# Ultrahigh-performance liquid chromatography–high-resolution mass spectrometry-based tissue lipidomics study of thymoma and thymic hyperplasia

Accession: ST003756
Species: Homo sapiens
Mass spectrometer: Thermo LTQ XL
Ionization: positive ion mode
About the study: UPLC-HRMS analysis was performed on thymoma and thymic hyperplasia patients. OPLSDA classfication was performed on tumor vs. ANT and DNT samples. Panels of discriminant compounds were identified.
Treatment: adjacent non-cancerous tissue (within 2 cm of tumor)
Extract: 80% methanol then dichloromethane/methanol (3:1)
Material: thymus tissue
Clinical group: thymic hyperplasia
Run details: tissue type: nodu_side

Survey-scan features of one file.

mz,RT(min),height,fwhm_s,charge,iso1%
789.627,8.73,4.7e4,19,-,-
193.360,8.73,1.8e4,17,-,-
196.778,8.73,1.5e4,11,-,-
870.552,8.73,1.3e4,12,-,-
762.641,8.73,1.2e4,11,-,-
787.412,8.73,1.1e4,12,3,143
771.576,8.73,9.8e3,6,-,-
728.551,8.75,4.3e4,16,-,-
200.177,8.75,3.7e4,26,-,-
196.903,8.75,2.6e4,21,-,-
792.570,8.75,2.3e4,7,-,-
902.566,8.75,1.6e4,16,-,-
735.618,8.75,1.6e4,11,-,-
786.965,8.75,1.4e4,11,2,105
786.310,8.75,1.4e4,8,-,-
787.787,8.75,1.3e4,6,-,-
789.169,8.75,1.2e4,20,-,-
786.269,8.75,1.1e4,10,-,-
786.249,8.75,1.0e4,14,-,-
787.557,8.76,7.9e4,11,-,-
813.637,8.76,4.0e4,21,-,-
429.377,8.76,2.6e4,24,-,-
787.711,8.76,2.3e4,13,-,-
786.347,8.76,2.2e4,11,2,103
760.424,8.76,1.8e4,6,3,89
786.365,8.76,1.6e4,16,-,-
618.305,8.76,1.5e4,15,-,-
611.184,8.76,1.5e4,16,-,-
241.527,8.76,1.5e4,12,-,-
1169.947,8.76,1.3e4,7,1,72
315.463,8.76,1.2e4,20,-,-
787.381,8.76,1.2e4,11,3,226
780.236,8.76,9.3e3,11,-,-
760.633,8.78,8.6e4,11,-,-
196.653,8.78,5.2e4,20,-,-
786.464,8.78,4.1e4,9,1,36
760.695,8.78,2.8e4,8,-,-
797.589,8.78,2.4e4,12,-,-
760.454,8.78,2.0e4,11,-,-
787.735,8.78,1.7e4,19,-,-
843.582,8.78,1.5e4,18,-,-
908.612,8.78,1.2e4,9,-,-
793.047,8.78,9.7e3,17,-,-
787.652,8.79,8.5e4,10,1,24
761.553,8.79,5.5e4,9,-,-
786.683,8.79,5.3e4,11,1,44
198.313,8.79,5.2e4,9,-,-
811.576,8.79,3.6e4,7,1,61
824.554,8.79,2.7e4,14,1,50
800.699,8.79,2.1e4,61,-,-
966.095,8.79,2.0e4,20,-,-
811.658,8.79,2.0e4,9,-,-
786.904,8.79,1.6e4,8,-,-
786.323,8.79,1.6e4,10,2,128
786.296,8.79,1.3e4,17,-,-
810.719,8.79,1.3e4,4,-,-
856.594,8.79,9.6e3,5,-,-
786.668,8.80,9.7e4,16,-,-
787.684,8.80,3.4e4,13,-,-
786.340,8.80,2.1e4,11,2,97
786.355,8.80,1.8e4,17,2,103
786.284,8.80,1.5e4,15,2,149
762.619,8.80,1.4e4,27,-,-
811.532,8.80,1.4e4,30,-,-
250.956,8.80,1.2e4,27,-,-
761.672,8.80,1.0e4,9,-,-
810.627,8.82,7.5e4,9,-,-
734.539,8.82,5.3e4,15,1,49
786.701,8.82,5.0e4,13,1,52
786.331,8.82,1.5e4,14,2,133
786.522,8.83,4.8e4,15,1,43
787.547,8.83,4.2e4,17,-,-
786.387,8.83,2.2e4,13,-,-
787.511,8.83,1.6e4,11,-,-
761.513,8.83,1.3e4,4,-,-
198.230,8.83,1.1e4,25,-,-
760.457,8.85,1.5e4,13,-,-
810.518,8.85,1.4e4,10,-,-
787.880,8.85,1.2e4,7,-,-
813.599,8.86,4.1e4,22,-,-
810.681,8.86,2.3e4,15,-,-
772.585,8.86,1.6e4,13,-,-
825.617,8.86,1.4e4,33,-,-
103.131,8.86,9.1e3,8,-,-
764.559,8.88,4.1e4,11,1,49
760.660,8.88,3.7e4,13,-,-
728.604,8.88,2.3e4,11,1,38
836.637,8.88,2.1e4,5,-,-
734.510,8.88,1.4e4,11,-,-
660.556,8.88,1.1e4,20,-,-
810.505,8.88,1.1e4,5,-,-
810.658,8.89,2.2e4,11,-,-
786.469,8.89,2.0e4,12,-,-
760.555,8.91,9.8e4,16,-,-
540.534,8.91,5.3e4,13,1,42
715.547,8.91,1.3e4,9,-,-
786.455,8.92,1.7e4,8,-,-
733.559,8.92,1.0e4,18,-,-
658.540,8.94,3.3e4,12,1,36
810.669,8.94,2.2e4,13,-,-
618.301,8.94,1.4e4,12,-,-
627.533,8.94,1.1e4,7,-,-
792.584,8.94,9.6e3,18,-,-
810.642,8.95,4.8e4,16,-,-
772.566,8.95,3.0e4,11,-,-
811.573,8.95,2.6e4,14,-,-
787.557,8.95,2.3e4,15,-,-
768.654,8.95,2.2e4,13,-,-
627.520,8.95,2.0e4,13,-,-
810.551,8.95,1.9e4,11,-,-
761.545,8.95,1.7e4,13,-,-
735.609,8.95,1.2e4,4,-,-
200.174,8.97,3.7e4,11,-,-
627.499,8.97,2.7e4,15,-,-
769.514,8.97,2.3e4,15,-,-
768.455,8.97,2.3e4,12,-,-
577.485,8.97,2.2e4,9,-,-
852.504,8.97,1.5e4,16,-,-
768.415,8.97,1.5e4,12,-,-
791.537,8.98,1.8e4,15,-,-
966.093,8.98,1.7e4,12,-,-
824.613,9.00,2.9e4,18,-,-
192.141,9.00,2.7e4,14,-,-
577.497,9.00,1.8e4,17,-,-
884.520,9.00,1.4e4,20,-,-
170.792,9.00,1.3e4,9,-,-
170.680,9.00,1.2e4,8,-,-
760.710,9.00,1.1e4,9,-,-
338.329,9.00,1.0e4,9,-,-
799.603,9.00,9.6e3,12,-,-
784.639,9.00,9.0e3,5,-,-
882.604,9.01,8.7e4,13,1,51
769.525,9.01,5.3e4,12,1,26
769.533,9.01,5.1e4,10,1,27
769.606,9.01,2.5e4,12,-,-
429.378,9.01,1.8e4,6,-,-
603.507,9.01,1.4e4,21,-,-
192.392,9.01,1.3e4,14,-,-
762.535,9.01,1.1e4,11,-,-
684.556,9.01,1.1e4,12,-,-
821.622,9.03,4.8e4,14,-,-
768.469,9.03,2.5e4,12,1,48
768.639,9.03,2.5e4,12,-,-
628.520,9.03,1.6e4,5,-,-
856.525,9.03,1.3e4,14,-,-
315.461,9.03,1.3e4,15,-,-
846.635,9.03,1.3e4,15,-,-
752.544,9.03,1.2e4,13,-,-
524.623,9.03,1.1e4,10,-,-
520.508,9.03,1.0e4,12,-,-
768.510,9.04,4.8e4,12,-,-
790.533,9.04,4.1e4,8,-,-
786.524,9.04,3.0e4,15,-,-
820.583,9.04,2.1e4,18,1,59
810.659,9.04,2.0e4,11,-,-
786.476,9.04,1.5e4,12,-,-
628.509,9.04,1.4e4,14,-,-
663.453,9.04,1.3e4,9,-,-
734.527,9.04,1.3e4,21,-,-
653.525,9.04,1.3e4,15,-,-
760.472,9.04,1.0e4,8,-,-
778.574,9.04,9.4e3,6,-,-
768.628,9.06,3.4e4,13,1,49
888.646,9.06,3.2e4,27,1,53
768.501,9.06,3.0e4,5,-,-
768.478,9.06,2.7e4,11,1,61
758.607,9.06,1.5e4,19,-,-
768.699,9.06,1.4e4,14,-,-
810.518,9.06,1.2e4,8,-,-
768.403,9.06,1.1e4,12,-,-
734.540,9.07,2.8e4,10,1,37
603.519,9.07,9.4e3,8,-,-
769.585,9.09,6.6e4,18,-,-
734.598,9.09,3.2e4,22,-,-
761.626,9.09,2.3e4,18,-,-
772.582,9.09,1.4e4,9,-,-
750.599,9.09,1.3e4,5,-,-
708.512,9.09,1.2e4,31,1,56
746.561,9.10,1.0e5,13,-,-
200.179,9.12,2.8e4,6,-,-
932.621,9.12,2.4e4,21,-,-
787.532,9.12,1.7e4,16,-,-
786.480,9.12,1.3e4,19,-,-
762.570,9.12,9.3e3,10,-,-
627.509,9.13,2.7e4,18,-,-
604.519,9.13,1.1e4,13,-,-
825.559,9.13,1.0e4,17,-,-
822.635,9.14,1.0e5,14,1,54
251.143,9.14,9.5e3,42,-,-
786.537,9.16,4.6e4,14,-,-
760.633,9.16,2.4e4,10,-,-
735.627,9.16,1.9e4,18,-,-
810.676,9.16,1.6e4,10,-,-
422.302,9.16,1.5e4,18,-,-
762.527,9.16,1.2e4,40,-,-
778.577,9.16,1.0e4,5,-,-
786.794,9.16,9.6e3,9,-,-
810.520,9.16,9.5e3,6,-,-
780.635,9.16,8.9e3,26,-,-
406.328,9.17,3.1e4,13,-,-
